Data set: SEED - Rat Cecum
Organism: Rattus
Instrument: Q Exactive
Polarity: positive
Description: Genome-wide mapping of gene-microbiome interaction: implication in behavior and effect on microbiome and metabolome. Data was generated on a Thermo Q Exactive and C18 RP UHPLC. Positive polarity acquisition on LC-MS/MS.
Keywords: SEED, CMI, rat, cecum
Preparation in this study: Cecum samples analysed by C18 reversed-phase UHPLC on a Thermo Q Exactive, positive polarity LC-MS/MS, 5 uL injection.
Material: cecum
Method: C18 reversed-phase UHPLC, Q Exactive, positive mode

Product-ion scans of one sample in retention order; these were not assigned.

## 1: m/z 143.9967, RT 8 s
strong (>30%): 84.960 120.023 122.019
medium (5-30%): 102.970 97.008 120.981
weak (<5%): 102.948 121.966 102.013

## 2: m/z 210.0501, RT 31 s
strong (>30%): 210.050 110.060
medium (5-30%): 101.060 55.055
weak (<5%): 119.895

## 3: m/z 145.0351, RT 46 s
strong (>30%): 122.019 84.960
medium (5-30%): 102.970 121.966 97.008
weak (<5%): 104.009

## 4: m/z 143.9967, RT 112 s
strong (>30%): 84.960 122.019 120.023
medium (5-30%): 102.970 97.007 121.966
weak (<5%): 120.981 102.013 78.997

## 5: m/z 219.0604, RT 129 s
strong (>30%): 219.060
medium (5-30%): 149.018 133.023 62.982
weak (<5%): 120.081 72.949 118.892 59.034

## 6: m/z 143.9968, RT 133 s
strong (>30%): 84.960 120.023 122.019
medium (5-30%): 97.007 102.970 121.966 120.981 102.013
weak (<5%): 78.997 120.965 60.987

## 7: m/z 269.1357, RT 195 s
strong (>30%): 269.135
medium (5-30%): 245.069 156.076 157.080 200.041 246.073 227.060 80.113 164.059 133.943 76.005 53.010

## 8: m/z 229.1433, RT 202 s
strong (>30%): 70.065
medium (5-30%): 86.096 109.100 53.911

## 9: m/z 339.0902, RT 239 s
strong (>30%): 90.977 271.102
medium (5-30%): 311.094 293.084 152.964
weak (<5%): 272.104 87.977 159.039 77.006

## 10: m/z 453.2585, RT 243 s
strong (>30%): 453.258 62.982
medium (5-30%): 110.071 169.119 322.722
weak (<5%): 135.836 128.955 156.050

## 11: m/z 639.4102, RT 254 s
strong (>30%): 371.258 232.121
medium (5-30%): 275.127 439.260 389.269 353.246 372.262 414.266 396.250
weak (<5%): 250.133 416.506 457.270 480.999 119.980

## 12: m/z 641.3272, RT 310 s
strong (>30%): 224.066 337.149 212.066
medium (5-30%): 315.167 349.151
weak (<5%): 590.161 520.749 210.965 338.151 194.145 378.989 51.064
